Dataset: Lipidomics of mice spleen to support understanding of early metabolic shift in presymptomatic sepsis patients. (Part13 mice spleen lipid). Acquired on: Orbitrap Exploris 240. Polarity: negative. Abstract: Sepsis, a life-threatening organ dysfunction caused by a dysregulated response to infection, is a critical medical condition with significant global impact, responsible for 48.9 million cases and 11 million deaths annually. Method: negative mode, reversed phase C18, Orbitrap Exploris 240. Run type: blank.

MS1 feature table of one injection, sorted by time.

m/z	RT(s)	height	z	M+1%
622.535	807	2.8e4	-	-
212.929	808	2.5e4	-	-
447.105	808	2.3e4	-	-
420.068	809	4.9e4	-	-
384.875	809	3.6e4	-	-
622.854	809	2.9e4	-	-
351.941	809	2.9e4	-	-
495.846	809	2.8e4	-	-
399.927	809	2.4e4	-	-
374.132	809	2.3e4	-	-
453.866	809	2.2e4	-	-
695.546	809	4.2e4	1	61
525.866	809	3.5e4	-	-
246.852	809	2.7e4	-	-
461.158	809	2.5e4	-	-
296.881	809	2.4e4	-	-
242.852	810	2.8e4	-	-
584.205	810	2.7e4	-	-
459.327	810	2.7e4	-	-
607.198	810	2.6e4	-	-
250.847	810	2.1e4	-	-
492.898	811	5.0e4	-	-
564.148	811	2.2e4	-	-
302.899	811	3.6e4	-	-
208.936	812	2.9e4	-	-
250.145	812	2.7e4	-	-
554.869	812	2.5e4	-	-
284.925	812	2.4e4	-	-
383.189	813	4.8e4	-	-
660.824	813	4.4e4	-	-
628.250	813	3.1e4	-	-
730.309	813	2.7e4	-	-
609.195	813	2.5e4	-	-
370.886	813	4.5e4	-	-
272.959	813	2.3e4	-	-
384.195	813	2.2e4	-	-
295.044	814	2.4e4	-	-
265.904	814	2.4e4	-	-
289.938	815	2.4e4	-	-
438.874	815	2.8e4	-	-
